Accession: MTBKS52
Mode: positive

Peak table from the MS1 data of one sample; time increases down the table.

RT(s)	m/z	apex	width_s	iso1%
958	511.494	2.7e1	5	-
958	738.690	2.0e1	6	-
958	533.475	1.8e1	5	-
958	719.741	1.2e1	4	-
958	217.105	1.1e1	5	-
959	484.480	3.5e1	12	-
959	815.531	1.8e1	2	-
959	101.007	1.3e1	10	-
959	664.661	6.4e1	13	-
959	140.995	4.4e1	11	-
959	555.567	3.9e1	10	-
959	603.563	3.9e1	6	-
959	558.490	3.3e1	3	-
959	509.498	3.1e1	5	-
959	721.747	2.0e1	10	-
959	306.891	1.6e1	4	-
960	143.960	6.3e1	17	-
960	158.963	4.4e1	13	-
960	482.462	4.2e1	12	-
960	704.677	2.9e1	4	-
960	740.696	1.8e1	4	-
960	560.511	5.9e1	4	-
960	628.568	5.0e1	8	-
960	690.674	4.9e1	7	-
960	700.672	4.8e1	6	-
960	500.497	2.2e1	5	-
961	666.668	5.3e1	3	-
961	609.595	5.0e1	5	-
961	656.607	4.8e1	14	-
961	661.636	3.3e1	6	-
961	490.434	2.5e1	4	-
961	641.566	2.0e1	5	-
961	393.304	1.8e1	5	-
961	574.535	6.7e1	9	-
961	498.493	4.4e1	14	-
961	677.673	3.5e1	5	-
961	706.716	3.3e1	4	-
961	702.666	3.2e1	4	-
961	143.069	2.7e1	14	-
961	698.657	2.7e1	4	-
961	250.177	2.2e1	5	-
961	507.461	1.6e1	4	-
961	454.453	1.1e1	3	-
962	615.563	3.5e1	18	-
962	480.451	3.2e1	4	43
962	639.657	3.1e1	9	-
962	585.612	1.7e1	6	-
963	397.292	4.2e1	2	-
963	103.956	2.4e1	19	-
963	676.673	6.3e1	7	-
963	633.597	4.0e1	7	-
963	668.624	3.3e1	5	-
963	182.969	3.0e1	2	-
963	265.963	2.8e1	9	-
963	643.582	2.7e1	4	-
963	530.465	2.5e1	10	-
963	504.450	2.1e1	3	-
963	529.394	1.9e1	7	-
964	624.645	6.6e1	9	-
964	157.082	6.5e1	7	-
964	664.668	5.9e1	5	58
964	471.323	1.7e1	3	-
964	805.600	1.2e1	4	-
964	607.588	6.6e1	9	-
964	605.580	6.4e1	17	-
964	593.585	6.1e1	9	-
964	631.593	4.1e1	11	-
964	804.544	2.3e1	6	-
964	715.679	1.6e1	5	-
965	600.554	5.3e1	7	-
965	589.553	4.5e1	10	-
965	642.594	4.5e1	7	-
965	572.512	4.4e1	12	57
965	499.504	2.1e1	6	-
965	662.644	6.7e1	8	-
965	520.482	5.4e1	7	-
965	561.516	4.1e1	5	-
965	525.510	3.9e1	3	-
965	629.577	3.3e1	6	-
965	716.694	3.1e1	6	-
965	626.551	3.1e1	6	-
965	663.639	3.0e1	6	-
965	384.334	2.5e1	5	-
965	728.711	2.4e1	9	-
965	497.489	2.1e1	22	-
965	478.439	2.0e1	3	-
965	695.671	1.4e1	4	-
966	184.986	5.6e1	15	-
966	597.589	3.4e1	4	-
966	675.661	2.6e1	3	-
966	182.965	2.4e1	6	-
966	141.956	1.9e1	3	-
966	495.463	1.6e1	3	-
966	709.735	1.6e1	5	-
966	644.598	6.0e1	5	-
966	600.538	5.1e1	5	-
966	570.585	4.2e1	8	-
966	720.710	2.4e1	6	-
966	339.286	2.0e1	3	-
966	102.091	1.5e1	4	-
966	105.953	1.3e1	4	-
966	442.434	1.1e1	7	-
967	614.569	5.6e1	10	-
967	609.608	5.4e1	5	-
967	547.501	3.6e1	5	-
967	518.469	3.6e1	5	-
967	510.497	6.8e1	15	44
967	637.643	5.2e1	11	-
967	146.982	3.4e1	16	-
967	714.679	3.1e1	9	-
967	667.683	2.2e1	6	-
967	341.270	1.8e1	5	-
967	466.436	1.8e1	5	-
968	586.522	4.4e1	7	-
968	712.659	2.6e1	15	66
968	478.430	1.9e1	5	-
968	664.660	6.7e1	6	-
968	650.644	6.7e1	8	-
968	551.525	5.1e1	9	-
968	689.656	3.1e1	6	-
968	492.448	2.7e1	3	-
968	456.449	1.8e1	6	-
968	838.821	1.6e1	4	-
969	560.509	5.8e1	6	-
969	553.547	5.8e1	19	-
969	706.707	3.0e1	5	-
969	485.359	2.0e1	5	-
969	652.654	6.5e1	10	-
969	565.551	5.9e1	18	-
969	157.084	5.6e1	4	-
969	539.529	5.0e1	8	-
969	523.505	3.3e1	6	-
969	679.689	2.7e1	4	-
969	566.879	2.3e1	4	-
969	223.991	1.4e1	13	-
969	729.694	1.3e1	5	-
970	621.609	5.6e1	28	-
970	595.587	5.6e1	3	-
970	537.511	4.4e1	9	-
970	700.681	3.1e1	7	-
970	746.762	2.0e1	5	-
970	313.233	1.9e1	5	-
970	421.341	1.8e1	2	-
970	129.989	1.7e1	18	-
970	658.624	5.7e1	19	-
970	601.554	3.5e1	5	-
970	528.546	3.2e1	7	-
970	113.015	1.6e1	14	-
971	638.654	6.5e1	3	-
971	508.475	5.4e1	6	-
971	661.642	4.8e1	10	-
971	617.580	4.3e1	9	-
971	520.478	4.3e1	2	-
971	649.634	3.9e1	10	-
971	598.619	3.5e1	4	-
971	625.645	3.2e1	8	-
971	518.461	2.9e1	10	-
971	770.823	2.7e1	6	-
971	530.839	1.4e1	5	-
971	186.143	1.3e1	5	-
971	503.420	9.1e0	7	-
971	660.634	6.2e1	12	-
971	100.506	4.5e1	7	-
971	399.310	2.6e1	8	-
971	515.496	1.1e1	4	-
972	664.673	6.3e1	4	-
972	716.691	3.3e1	4	-
972	523.494	2.9e1	3	-
972	509.487	2.9e1	7	-
972	567.559	6.7e1	8	-
972	534.496	6.3e1	21	-
972	146.981	4.5e1	35	-
972	686.654	4.5e1	5	-
972	265.964	3.9e1	8	-
972	703.689	2.6e1	6	-
972	691.681	2.5e1	6	-
972	693.712	2.5e1	3	-
972	397.281	1.8e1	7	-
972	454.440	1.8e1	4	-
972	443.341	1.7e1	4	-
972	250.188	1.0e1	4	-
973	512.512	6.0e1	8	-
973	560.507	5.6e1	4	-
973	518.451	2.6e1	5	-
973	685.647	2.1e1	5	-
973	478.453	1.5e1	5	-
974	610.611	6.7e1	5	-
974	579.568	5.2e1	5	-
974	614.557	5.2e1	3	-
974	690.683	4.9e1	14	-
974	600.544	4.5e1	5	-
974	704.688	4.4e1	6	49
974	679.671	3.0e1	6	-
974	559.497	2.7e1	12	-
974	145.957	2.4e1	8	-
974	499.516	2.0e1	4	-
974	519.454	1.6e1	7	-
974	147.935	1.0e1	4	-
974	581.578	6.3e1	19	-
974	569.574	4.8e1	14	-
974	393.299	2.1e1	10	-
974	487.356	1.9e1	4	-
974	142.988	1.5e1	3	-
974	772.769	1.1e1	4	-
974	422.301	1.0e1	5	-
975	656.598	4.1e1	3	-
975	665.669	3.8e1	6	-
975	630.585	6.9e1	4	65
975	549.509	3.9e1	11	-
975	570.589	3.4e1	6	-
975	566.884	2.9e1	6	-
975	521.487	2.7e1	4	-
975	838.824	1.6e1	4	-
975	401.931	1.2e1	4	-
976	430.910	5.4e1	13	-
976	678.677	5.4e1	16	-
976	663.655	4.4e1	10	-
976	572.510	3.6e1	7	-
976	143.957	3.3e1	6	-
976	734.774	2.8e1	7	-
976	492.456	2.6e1	11	-
976	500.506	2.3e1	3	-
976	638.639	6.4e1	5	-
976	567.569	5.4e1	5	-
976	508.489	5.4e1	3	-
976	546.497	5.2e1	20	-
976	520.477	4.5e1	6	-
977	413.276	3.5e1	5	-
977	497.485	2.6e1	5	-
977	527.526	2.6e1	8	-
977	658.614	5.6e1	8	-
977	512.519	5.4e1	3	-
977	628.570	5.3e1	10	-
977	490.418	1.7e1	3	-
978	623.633	4.2e1	8	-
978	598.614	3.7e1	4	-
978	530.456	2.5e1	6	-
978	507.470	2.1e1	6	-
978	577.547	4.4e1	6	-
978	498.503	4.3e1	15	-
978	496.480	4.2e1	7	-
978	625.635	3.7e1	7	-
978	637.636	3.5e1	4	-
978	597.606	3.3e1	5	-
978	115.090	1.3e1	5	-
979	532.477	4.2e1	9	-
979	498.492	4.2e1	5	-
979	338.345	3.7e1	4	-
979	686.662	3.5e1	4	56
979	668.708	2.4e1	4	-
979	480.455	2.3e1	5	-
979	472.477	1.7e1	5	-
979	674.650	6.0e1	13	-
979	600.551	4.6e1	5	-
979	539.524	3.7e1	4	-
979	611.615	3.7e1	11	-
979	702.668	3.1e1	4	-
979	531.384	2.4e1	7	-
979	341.269	1.4e1	6	-
979	170.099	1.3e1	4	-
980	638.657	5.7e1	7	-
980	614.554	5.2e1	4	-
980	633.605	4.7e1	24	-
980	586.529	4.6e1	6	-
980	541.535	3.4e1	5	-
980	679.678	2.9e1	6	-
980	726.686	2.3e1	5	-
980	498.906	2.1e1	7	-
980	585.498	1.7e1	8	-
980	738.687	1.3e1	4	-
980	243.947	1.1e1	5	-
980	607.287	6.1e1	2	-
980	563.538	3.8e1	4	-
981	658.625	5.9e1	4	-
981	656.607	5.7e1	7	-
981	660.647	4.9e1	3	-
981	362.930	4.0e1	4	-
981	555.569	3.6e1	4	-
981	518.472	3.4e1	6	-
981	677.676	2.9e1	5	-
981	482.466	2.9e1	4	-
981	689.658	2.8e1	5	-
981	399.301	2.3e1	4	-
981	699.641	1.6e1	5	-
981	490.432	1.6e1	5	-
981	635.621	4.9e1	17	-
981	661.640	3.2e1	4	-
981	143.067	2.4e1	16	-
981	111.522	2.2e1	7	-
981	509.493	1.6e1	4	-
981	515.354	1.5e1	5	-
981	666.819	1.2e1	3	-
981	756.732	1.2e1	6	-
982	595.598	5.5e1	17	-
982	652.666	4.9e1	5	-
982	520.486	4.7e1	6	-
982	514.534	2.6e1	12	-
982	115.086	2.1e1	5	-
982	621.612	5.2e1	4	-
982	589.547	4.3e1	10	-
982	692.709	4.0e1	4	-
982	718.704	3.0e1	4	-
982	485.364	2.4e1	7	-
982	754.706	1.4e1	5	-
982	186.981	1.1e1	7	-
983	605.577	5.2e1	7	-
983	575.519	4.8e1	12	-
983	555.560	3.6e1	4	-
983	184.983	3.1e1	4	-
983	627.555	2.7e1	5	-
983	486.497	1.9e1	10	-
983	579.560	5.9e1	13	-
983	506.459	3.0e1	4	-
983	684.658	2.8e1	5	-
983	521.479	2.4e1	11	-
983	685.434	2.0e1	5	-
983	136.018	1.8e1	9	-
983	105.958	1.1e1	7	-
984	524.511	6.9e1	9	-
984	556.574	4.2e1	9	-
984	572.511	3.9e1	8	-
984	103.957	2.6e1	13	-
984	414.278	1.3e1	5	-
984	579.569	4.9e1	4	-
984	623.624	4.4e1	7	-
984	688.661	4.2e1	4	-
984	482.464	3.5e1	10	-
984	500.510	2.2e1	6	-
984	726.663	1.9e1	4	-
984	170.092	1.6e1	4	-
984	111.516	1.4e1	6	-
985	662.660	5.9e1	4	-
985	617.586	4.3e1	9	-
985	686.646	3.6e1	7	-
985	651.657	3.2e1	7	-
985	665.669	2.9e1	8	-
985	689.674	2.0e1	9	-
985	736.741	1.8e1	6	-
985	157.081	6.0e1	8	-
985	574.525	6.0e1	2	-
985	692.693	4.2e1	4	-
985	530.475	2.3e1	6	-
985	760.749	1.9e1	4	-
986	660.635	6.9e1	8	-
986	596.611	6.2e1	4	-
986	600.537	4.8e1	5	-
986	498.495	4.4e1	9	-
986	603.563	3.8e1	4	-
986	129.987	2.5e1	6	-
986	728.710	2.4e1	6	-
986	732.720	2.0e1	5	-
986	452.423	1.6e1	4	-
986	401.294	1.3e1	3	-
986	510.494	5.5e1	6	-
986	672.636	4.2e1	10	-
986	494.462	3.8e1	10	-
986	617.578	3.8e1	7	-
986	139.986	3.1e1	8	-
986	601.553	3.1e1	8	-
986	657.602	2.7e1	11	-
986	313.230	2.0e1	3	-
987	624.634	6.3e1	4	-
987	265.964	4.7e1	3	-
987	549.513	4.3e1	8	-
987	563.518	3.8e1	5	-
987	525.514	3.7e1	4	-
987	643.288	1.9e1	2	-
987	466.425	1.6e1	3	-
987	493.462	1.4e1	11	-
987	793.562	4.1e1	4	-
987	484.486	3.3e1	9	-
988	553.530	4.1e1	5	-
988	560.508	5.1e1	18	-
988	595.593	4.9e1	4	-
988	558.501	4.2e1	7	-
988	532.481	3.9e1	10	-
988	586.526	3.6e1	4	-
988	684.639	3.0e1	4	-
988	740.690	1.6e1	5	-
988	537.892	1.6e1	3	-
988	530.820	1.5e1	5	-
989	605.572	5.9e1	8	-
989	526.527	5.5e1	17	-
989	597.599	2.6e1	4	-
989	694.705	2.5e1	3	-
989	659.649	2.2e1	5	-
989	751.528	1.5e1	7	-
989	530.833	1.5e1	8	-
989	481.451	1.3e1	5	-
989	652.664	5.8e1	11	-
989	572.502	3.4e1	5	-
989	506.475	3.4e1	5	-
989	570.466	2.1e1	4	-
989	327.239	1.4e1	6	-
990	607.600	5.5e1	8	-
990	684.649	3.4e1	5	-
990	634.869	2.7e1	7	-
990	714.694	2.3e1	5	-
990	702.853	2.3e1	6	-
990	184.983	1.7e1	7	-
